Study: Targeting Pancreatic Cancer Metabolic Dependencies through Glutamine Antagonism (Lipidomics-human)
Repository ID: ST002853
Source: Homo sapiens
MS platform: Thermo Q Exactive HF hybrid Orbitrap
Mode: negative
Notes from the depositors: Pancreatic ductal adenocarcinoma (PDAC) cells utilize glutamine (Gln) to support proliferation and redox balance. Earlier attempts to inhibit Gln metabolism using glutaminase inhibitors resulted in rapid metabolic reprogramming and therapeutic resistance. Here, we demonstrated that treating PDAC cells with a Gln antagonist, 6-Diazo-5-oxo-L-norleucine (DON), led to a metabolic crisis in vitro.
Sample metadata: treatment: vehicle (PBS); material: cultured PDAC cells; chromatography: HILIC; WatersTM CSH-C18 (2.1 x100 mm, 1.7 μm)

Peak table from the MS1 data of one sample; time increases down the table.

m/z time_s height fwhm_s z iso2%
275.070 569 4.0e4 13 - -
194.955 569 3.1e4 18 - -
391.153 569 3.0e4 16 - -
119.049 569 2.7e4 11 - -
135.969 569 2.5e4 29 - -
91.036 569 1.8e4 26 - -
355.031 569 1.8e4 11 - -
227.014 569 1.8e4 12 - -
121.522 569 1.7e4 7 - -
121.525 570 4.6e4 13 - -
112.984 570 3.8e4 46 - -
415.130 570 3.4e4 15 - -
77.751 570 3.3e4 7 - -
194.856 570 3.3e4 15 - -
238.006 570 2.5e4 11 - -
117.018 570 2.4e4 10 - -
77.740 570 2.4e4 7 - -
94.963 572 9.2e4 11 - -
236.023 572 9.1e4 18 1 -
75.008 572 5.9e4 14 - -
170.996 572 5.4e4 27 - -
290.087 572 4.5e4 16 - -
112.050 572 3.3e4 45 - -
316.980 572 3.1e4 13 1 -
76.981 572 2.4e4 14 - -
119.049 572 2.1e4 12 - -
338.085 572 2.0e4 11 - -
121.481 573 3.9e4 26 - -
196.902 573 3.8e4 19 - -
77.773 573 3.8e4 19 - -
334.990 573 3.3e4 12 - -
246.050 573 3.0e4 16 - -
403.175 573 2.8e4 12 - -
273.882 573 2.4e4 36 - -
341.987 573 2.4e4 22 - -
77.751 573 2.3e4 7 - -
77.785 573 2.2e4 18 - -
90.986 573 2.1e4 8 - -
242.040 574 8.8e4 22 - -
308.012 574 4.0e4 22 - -
301.995 574 3.2e4 20 - -
121.502 574 3.0e4 10 - -
114.937 574 2.8e4 17 - -
276.016 574 2.5e4 20 - -
194.856 575 3.4e4 7 - -
121.481 575 3.3e4 20 - -
77.773 575 2.7e4 8 - -
198.953 575 2.6e4 12 - -
252.067 575 2.6e4 22 - -
486.004 575 1.8e4 15 - -
116.905 577 5.3e4 17 - -
172.916 577 3.3e4 27 - -
76.957 577 2.7e4 28 - -
90.954 577 2.6e4 28 - -
91.005 577 1.9e4 26 - -
192.911 578 5.5e4 31 - -
378.096 578 2.1e4 13 - -
194.954 580 3.3e4 17 1 -
196.902 580 3.3e4 40 - -
283.078 580 2.0e4 23 - -
121.504 580 1.8e4 9 - -
94.996 581 9.2e4 16 - -
188.938 582 2.5e4 26 - -
122.966 584 3.5e4 29 - -
78.958 584 2.0e4 13 - -
152.994 584 2.0e4 9 - -
94.962 585 8.2e4 23 - -
121.526 585 2.6e4 16 - -
232.982 585 2.2e4 13 - -
121.504 585 2.0e4 9 - -
282.989 585 2.0e4 9 - -
114.933 586 6.7e4 34 - -
267.024 586 5.5e4 12 - -
174.954 586 4.6e4 19 - -
149.044 586 3.9e4 10 - -
118.926 586 3.2e4 32 - -
121.526 586 3.2e4 9 - -
191.056 586 2.6e4 12 - -
143.915 586 2.0e4 26 - -
173.957 587 7.3e4 36 - -
262.907 587 3.7e4 26 - -
107.933 587 2.6e4 17 - -
289.006 587 2.0e4 12 - -
77.774 587 2.0e4 4 - -
222.914 589 7.7e4 26 - -
162.959 589 4.6e4 27 - -
116.950 590 5.7e4 16 - -
76.981 590 2.7e4 9 - -
172.998 590 2.7e4 16 - -
90.986 590 2.5e4 9 - -
253.092 590 1.8e4 32 - -
242.051 591 2.5e4 12 - -
71.013 593 1.0e5 9 - -
94.996 593 8.5e4 11 - -
383.113 593 3.1e4 15 - -
172.917 593 2.5e4 5 - -
114.936 593 2.2e4 19 - -
196.934 594 2.1e4 23 - -
188.939 594 2.0e4 9 - -
320.091 594 1.8e4 17 - -
129.018 596 5.5e4 19 - -
85.028 596 4.0e4 21 - -
113.023 596 3.7e4 16 - -
228.931 596 2.7e4 26 - -
164.939 596 1.9e4 27 - -
197.851 597 6.7e4 9 - -
195.854 597 5.4e4 9 - -
121.481 597 3.7e4 6 - -
112.051 597 3.4e4 34 - -
90.954 597 2.7e4 24 - -
76.957 597 2.5e4 10 - -
101.023 597 2.3e4 27 - -
150.936 597 2.1e4 40 - -
150.869 598 1.8e4 9 - -
77.773 600 3.6e4 13 - -
94.992 600 3.2e4 9 - -
127.896 600 3.1e4 17 - -
114.937 600 2.5e4 11 - -
256.889 600 2.3e4 23 - -
121.481 601 6.6e4 5 - -
77.750 601 5.1e4 10 - -
257.818 601 4.0e4 7 - -
121.524 601 3.9e4 6 - -
255.821 601 3.4e4 7 - -
174.908 601 2.0e4 9 - -
94.991 603 3.0e4 46 - -
150.869 603 2.2e4 45 - -
94.996 604 7.7e4 18 - -
121.526 604 5.9e4 17 - -
77.751 604 4.6e4 11 - -
157.122 604 3.6e4 17 - -
152.866 604 3.3e4 14 - -
321.048 604 1.9e4 24 - -
77.785 605 5.4e4 6 - -
220.775 605 3.4e4 8 - -
176.867 605 3.4e4 25 - -
177.824 605 2.9e4 24 - -
121.480 607 8.3e4 13 - -
305.044 607 8.0e4 8 - -
121.503 607 7.8e4 8 - -
160.841 607 6.4e4 6 - -
486.004 607 5.1e4 10 - -
176.782 607 3.9e4 23 - -
121.519 607 3.3e4 13 - -
170.304 607 3.0e4 20 - -
291.091 607 2.8e4 9 - -
121.514 607 2.7e4 27 - -
77.762 607 2.7e4 24 - -
154.867 607 2.6e4 18 - -
77.769 607 2.4e4 16 - -
77.748 607 2.3e4 23 - -
172.292 607 2.2e4 21 - -
121.532 607 2.0e4 13 - -
164.070 607 1.8e4 25 - -
121.508 607 1.8e4 14 - -
80.916 608 9.8e4 16 - -
77.772 608 9.2e4 5 - -
77.750 608 8.9e4 14 - -
176.828 608 7.7e4 21 - -
77.784 608 6.0e4 10 - -
153.868 608 4.1e4 8 - -
77.739 608 3.5e4 17 - -
252.883 608 3.4e4 7 - -
77.771 608 3.2e4 10 - -
121.457 608 3.1e4 8 - -
178.825 608 3.1e4 24 - -
77.728 608 3.0e4 14 - -
121.513 608 2.8e4 17 - -
77.778 608 2.2e4 23 - -
121.536 608 2.1e4 24 - -
121.521 608 2.1e4 26 - -
111.007 608 2.0e4 21 - -
121.485 608 1.8e4 10 - -
157.907 610 8.1e4 13 - -
78.918 610 7.3e4 17 - -
319.005 610 7.0e4 11 - -
326.064 610 6.1e4 10 - -
361.006 610 6.0e4 9 - -
270.797 610 4.8e4 16 - -
164.838 610 4.7e4 13 - -
121.548 610 4.6e4 19 - -
292.891 610 4.5e4 12 - -
282.032 610 4.4e4 9 - -
159.845 610 4.1e4 10 - -
321.003 610 3.3e4 10 - -
254.881 610 3.2e4 9 - -
136.876 610 2.9e4 9 - -
92.911 610 2.7e4 20 - -
486.191 610 2.6e4 17 - -
244.817 610 2.6e4 17 - -
77.782 610 2.5e4 26 - -
210.841 610 2.5e4 13 - -
270.898 610 2.4e4 12 - -
110.933 610 2.3e4 12 - -
196.064 610 2.3e4 20 - -
322.738 610 2.1e4 13 - -
77.754 610 2.0e4 18 - -
121.476 610 2.0e4 21 - -
148.863 611 9.4e4 9 - -
208.879 611 6.1e4 9 - -
260.786 611 5.8e4 10 - -
121.458 611 5.0e4 17 - -
486.011 611 4.5e4 34 - -
77.784 611 4.5e4 16 - -
152.882 611 4.4e4 9 - -
289.069 611 4.4e4 9 - -
266.803 611 4.0e4 13 - -
138.874 611 4.0e4 9 - -
268.901 611 4.0e4 14 - -
150.885 611 4.0e4 14 - -
275.934 611 4.0e4 10 - -
92.910 611 4.0e4 10 - -
396.863 611 3.5e4 12 1 -
206.821 611 3.4e4 9 - -
243.056 611 3.3e4 14 - -
256.766 611 3.1e4 10 - -
87.007 611 3.1e4 10 - -
96.951 611 2.7e4 10 - -
290.905 611 2.5e4 12 - -
210.876 611 2.5e4 9 - -
328.061 611 2.4e4 6 - -
418.110 611 2.4e4 9 - -
248.053 611 2.4e4 13 - -
189.076 611 2.0e4 10 - -
242.820 611 1.9e4 16 - -
77.767 611 1.8e4 23 - -
287.911 613 8.9e4 12 - -
264.780 613 8.3e4 10 - -
261.055 613 7.8e4 9 - -
241.059 613 7.8e4 12 - -
77.752 613 7.3e4 9 - -
260.917 613 7.0e4 9 - -
211.930 613 7.0e4 12 - -
268.800 613 6.6e4 12 - -
162.838 613 6.3e4 21 - -
204.824 613 6.3e4 10 - -
337.897 613 6.0e4 9 - -
77.740 613 5.6e4 9 - -
74.961 613 5.3e4 25 - -
234.921 613 5.1e4 12 - -
364.888 613 5.1e4 12 - -
335.901 613 4.7e4 12 - -
197.957 613 4.7e4 10 - -
406.901 613 4.4e4 13 - -
310.901 613 4.3e4 12 - -
289.908 613 4.2e4 9 - -
234.930 613 4.0e4 7 - -
440.871 613 3.9e4 7 - -
380.904 613 3.9e4 9 - -
212.927 613 3.8e4 12 - -
366.885 613 3.7e4 7 - -
277.931 613 3.6e4 9 - -
77.728 613 3.4e4 10 - -
316.901 613 3.3e4 7 - -
338.894 613 3.3e4 10 - -
252.941 613 3.2e4 9 - -
161.841 613 3.1e4 12 - -
202.827 613 3.0e4 10 - -
236.927 613 2.8e4 9 - -
173.956 613 2.6e4 16 - -
390.885 613 2.5e4 9 - -
348.086 613 2.4e4 11 - -
166.834 613 2.3e4 13 - -
161.045 613 2.2e4 21 - -
278.927 613 2.1e4 7 - -
184.861 613 2.0e4 14 - -
199.953 613 2.0e4 7 - -
291.066 613 1.9e4 9 - -
327.055 613 1.9e4 7 - -
230.903 613 1.8e4 10 - -
121.535 613 1.7e4 25 - -
128.899 614 8.9e4 14 - -
246.056 614 6.7e4 16 - -
363.022 614 5.1e4 9 - -
191.019 614 3.6e4 14 - -
159.844 614 3.4e4 14 - -
92.943 614 3.2e4 17 - -
346.890 614 3.0e4 12 - -
412.071 614 2.8e4 6 - -
320.742 614 2.8e4 12 - -
77.763 614 2.4e4 17 - -
94.940 614 2.3e4 14 - -
163.839 614 2.1e4 13 - -
159.904 614 1.9e4 13 - -
370.867 614 1.8e4 9 - -
77.773 616 9.0e4 9 - -
148.862 616 8.4e4 10 - -
284.048 616 6.9e4 10 - -
136.919 616 6.1e4 10 - -
77.784 616 5.8e4 16 - -
108.936 616 5.6e4 17 - -
208.988 616 5.5e4 12 - -
162.841 616 4.7e4 12 - -
155.864 616 4.3e4 27 - -
207.067 616 3.6e4 7 - -
119.946 616 3.3e4 26 - -
182.929 616 3.2e4 13 - -
92.943 616 2.9e4 14 - -
161.841 616 2.8e4 14 - -
267.034 616 2.8e4 7 - -
485.827 616 2.7e4 20 - -
210.986 616 2.3e4 10 - -
138.859 616 2.2e4 17 - -
199.075 616 2.0e4 21 - -
77.751 617 7.0e4 16 - -
77.739 617 6.2e4 9 - -
121.459 617 6.0e4 18 - -
160.841 617 5.6e4 14 - -
245.077 617 5.5e4 12 - -
96.976 617 4.6e4 4 - -
74.961 617 3.4e4 14 - -
150.886 617 3.2e4 7 - -
485.836 617 2.9e4 24 - -
146.023 617 2.7e4 19 - -
122.084 617 2.6e4 42 - -
136.898 617 2.5e4 13 - -
77.779 617 2.5e4 8 - -
208.844 617 2.1e4 14 - -
186.858 617 2.0e4 12 - -
121.548 617 2.0e4 15 - -
226.850 617 1.9e4 17 - -
77.796 617 1.9e4 26 - -
82.966 617 1.8e4 10 - -
77.773 618 7.7e4 7 - -
121.503 618 7.7e4 14 - -
121.547 618 5.3e4 20 - -
115.002 618 4.0e4 22 - -
138.889 618 3.4e4 23 - -
68.994 618 2.3e4 20 - -
215.009 618 2.3e4 13 - -
154.868 618 2.3e4 14 - -
77.768 618 1.8e4 24 - -
216.780 620 9.4e4 8 - -
153.867 620 9.0e4 16 - -
77.750 620 8.3e4 8 - -
155.865 620 5.4e4 14 - -
212.785 620 4.9e4 8 - -
121.501 620 4.0e4 7 - -
218.778 620 3.2e4 11 - -
171.363 620 2.8e4 23 - -
486.181 620 2.6e4 20 - -
173.370 620 2.6e4 21 - -
77.728 620 2.3e4 10 - -
366.056 620 2.2e4 16 - -
169.357 620 2.0e4 23 - -
168.316 620 1.8e4 25 - -
664.115 621 7.4e4 15 1 -
77.774 621 6.4e4 14 - -
77.739 621 5.1e4 11 - -
213.879 621 4.6e4 12 - -
331.554 621 2.5e4 12 - -
201.801 621 2.3e4 24 - -
174.908 621 2.1e4 14 - -
248.972 621 1.9e4 28 - -
170.871 623 1.0e5 8 1 -
100.945 623 8.6e4 19 - -
121.526 623 7.7e4 5 - -
77.785 623 4.3e4 10 - -
136.920 623 4.1e4 8 - -
253.216 623 3.8e4 22 - -
177.902 623 3.6e4 5 - -
255.821 623 3.0e4 11 - -
77.779 623 2.5e4 8 - -
239.029 623 1.8e4 8 - -
121.481 624 7.4e4 9 - -
121.525 624 7.1e4 8 - -
257.818 624 4.0e4 8 - -
157.122 624 3.1e4 42 - -
114.936 624 2.1e4 5 - -
80.011 624 1.9e4 19 - -
203.053 625 3.0e4 8 - -
214.901 625 2.2e4 14 - -
77.752 627 4.7e4 7 - -
121.482 627 4.5e4 7 - -
77.785 627 3.2e4 12 - -
77.741 627 2.9e4 18 - -
121.504 627 2.7e4 17 - -
121.460 627 2.5e4 12 - -
212.786 627 2.1e4 8 - -
180.925 627 1.9e4 14 - -
259.815 627 1.8e4 5 - -
296.882 628 2.2e4 15 - -
77.740 628 1.9e4 17 - -
94.996 629 8.2e4 13 - -
121.484 629 3.3e4 8 - -
90.986 629 3.1e4 12 - -
122.966 629 3.0e4 16 - -
196.935 629 2.6e4 19 - -
190.918 629 2.2e4 19 - -
199.848 629 2.0e4 7 - -
77.789 629 1.9e4 32 - -
91.037 629 1.8e4 15 - -
228.931 631 3.3e4 15 - -
164.939 631 2.7e4 18 - -
150.936 631 2.6e4 19 - -
115.050 631 2.4e4 17 - -
188.938 631 2.3e4 11 - -
262.906 632 5.9e4 15 - -
199.849 632 3.8e4 15 - -
256.889 632 3.2e4 18 - -
